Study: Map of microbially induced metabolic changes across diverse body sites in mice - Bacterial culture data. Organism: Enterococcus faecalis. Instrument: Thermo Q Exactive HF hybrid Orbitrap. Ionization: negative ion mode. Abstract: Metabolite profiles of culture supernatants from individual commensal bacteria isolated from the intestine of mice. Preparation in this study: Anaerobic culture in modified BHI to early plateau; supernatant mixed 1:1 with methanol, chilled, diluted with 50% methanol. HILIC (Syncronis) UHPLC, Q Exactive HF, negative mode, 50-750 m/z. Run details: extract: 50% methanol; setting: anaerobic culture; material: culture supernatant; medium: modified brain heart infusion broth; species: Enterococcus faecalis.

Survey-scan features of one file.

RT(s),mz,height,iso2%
236,313.868,1.4e4,-
236,299.033,1.1e4,-
236,240.079,1.1e4,-
236,246.064,1.0e4,-
236,158.900,1.1e5,-
236,199.880,7.9e4,-
236,206.853,5.6e4,-
236,155.906,4.5e4,-
236,183.847,4.1e4,-
236,229.860,3.6e4,-
236,256.093,3.4e4,-
236,262.833,2.9e4,-
236,169.988,2.7e4,-
236,245.816,2.6e4,-
236,201.926,2.5e4,-
236,239.827,2.4e4,-
236,185.844,2.4e4,-
236,285.839,2.2e4,-
236,236.894,2.1e4,-
236,268.821,1.9e4,-
236,208.851,1.7e4,-
236,214.934,1.5e4,-
236,274.857,1.4e4,-
236,343.081,1.4e4,-
236,97.968,1.3e4,-
236,265.828,1.1e4,-
236,245.815,1.1e4,-
237,249.807,3.5e4,-
237,196.097,2.6e4,-
237,291.957,2.5e4,-
237,259.900,2.4e4,-
237,179.879,2.2e4,-
237,121.913,2.1e4,-
237,203.905,1.4e4,-
237,272.997,1.1e4,-
238,114.055,8.1e4,-
238,276.053,3.5e4,-
238,184.072,3.0e4,-
238,260.020,2.0e4,-
238,304.046,2.3e4,-
238,158.045,1.9e4,-
239,61.988,8.2e4,-
239,265.147,7.1e4,-
239,187.071,4.8e4,-
239,216.087,2.7e4,-
239,238.032,2.1e4,-
239,316.897,2.0e4,-
239,354.870,1.8e4,-
239,89.017,1.7e4,-
239,352.873,1.3e4,-
239,264.086,1.0e4,-
239,318.894,1.0e4,-
240,249.807,5.8e4,-
240,157.870,2.6e4,-
240,143.045,2.0e4,-
240,277.103,1.2e4,-
240,89.042,1.0e4,-
240,116.920,1.0e5,-
240,232.974,6.9e4,-
240,89.040,4.9e4,-
240,157.871,4.4e4,-
240,113.035,3.7e4,-
240,89.030,2.0e4,-
240,90.028,1.5e4,-
240,101.924,1.3e4,-
240,125.873,1.1e4,-
241,98.939,8.6e4,-
241,249.087,7.8e4,-
241,146.045,7.3e4,-
241,295.092,7.0e4,-
241,224.802,6.0e4,-
241,318.736,4.6e4,-
241,339.118,3.9e4,-
241,292.081,3.3e4,-
241,278.979,2.8e4,-
241,89.018,2.4e4,-
241,148.979,2.0e4,-
241,248.059,1.5e4,-
241,247.107,1.4e4,-
241,145.061,1.4e4,-
242,89.039,9.0e4,-
242,132.867,5.0e4,-
242,312.191,5.0e4,-
242,134.864,2.9e4,-
242,213.888,2.9e4,-
242,244.849,2.3e4,-
242,246.846,2.2e4,-
242,184.061,2.2e4,-
242,226.801,2.0e4,-
242,134.865,1.5e4,-
242,102.056,1.2e4,-
242,100.925,5.1e4,-
242,289.742,1.8e4,-
242,255.821,1.8e4,-
242,257.818,1.7e4,-
242,89.031,1.6e4,-
242,310.095,1.3e4,-
242,226.799,1.2e4,-
243,274.118,7.8e4,-
243,364.150,1.9e4,-
243,296.095,1.1e4,-
244,89.008,5.5e4,-
244,257.113,3.1e4,-
244,139.051,1.1e4,-
244,222.810,5.8e4,-
244,183.040,2.7e4,-
244,244.081,2.0e4,-
244,89.031,1.9e4,-
244,219.076,1.4e4,-
244,292.092,1.3e4,-
244,297.108,1.0e4,-
245,227.103,1.0e5,-
245,146.982,6.3e4,-
245,157.872,3.6e4,-
245,107.025,3.1e4,-
245,201.087,2.4e4,-
245,314.134,2.2e4,-
245,352.150,1.5e4,-
245,234.953,1.1e4,-
245,180.917,1.0e4,-
245,317.134,1.0e4,-
246,89.040,1.1e5,-
246,244.849,1.1e4,-
246,157.050,1.1e4,-
246,121.971,1.0e4,-
246,89.009,8.3e4,-
246,121.051,1.9e4,-
247,98.939,6.3e4,-
247,89.030,2.3e4,-
247,287.745,1.9e4,-
247,89.017,1.6e4,-
247,198.022,1.4e4,-
247,309.173,1.2e4,-
247,215.066,1.1e4,-
247,380.712,1.1e4,-
248,212.038,3.8e4,-
248,168.066,1.7e4,-
249,222.076,5.7e4,-
249,89.019,1.2e4,-
249,333.757,1.0e4,-
249,127.003,1.6e4,-
249,215.103,1.3e4,-
249,188.055,1.0e4,-
249,293.047,1.0e4,-
250,197.092,2.8e4,-
250,293.178,2.6e4,-
250,299.113,2.6e4,-
250,242.854,2.6e4,-
251,213.087,4.3e4,-
251,89.019,1.6e4,-
251,345.119,1.0e4,-
251,265.146,5.6e4,-
251,328.186,3.5e4,-
251,239.827,2.9e4,-
251,290.862,2.9e4,-
251,236.894,2.4e4,-
251,265.827,1.3e4,-
251,198.076,1.1e4,-
252,314.113,3.4e4,-
252,89.040,2.7e4,-
252,253.043,2.6e4,-
252,89.019,1.8e4,-
252,208.851,1.5e4,-
252,258.923,1.5e4,-
252,245.815,1.4e4,-
252,288.837,1.1e4,-
252,251.851,1.0e4,-
253,89.008,8.3e4,-
253,191.049,7.3e4,-
253,158.900,6.5e4,-
253,148.043,5.9e4,-
253,297.069,3.1e4,-
253,265.831,1.8e4,-
253,241.092,1.2e4,-
253,207.038,1.2e4,-
253,292.054,1.2e4,-
253,151.060,4.3e4,-
253,412.171,3.2e4,-
253,141.066,3.1e4,-
253,197.066,3.1e4,-
253,169.988,2.5e4,-
253,274.857,1.6e4,-
254,199.880,1.0e5,-
254,289.830,9.1e4,-
254,206.853,7.8e4,-
254,262.833,4.7e4,-
254,82.954,4.1e4,-
254,208.060,3.2e4,-
254,182.873,3.1e4,-
254,155.906,2.8e4,-
254,201.926,2.8e4,-
254,268.821,2.6e4,-
254,214.934,2.4e4,-
254,201.051,2.4e4,-
254,259.900,2.3e4,-
254,313.868,2.0e4,-
254,121.913,1.7e4,-
254,84.951,1.3e4,-
254,390.102,1.3e4,-
254,265.829,1.3e4,-
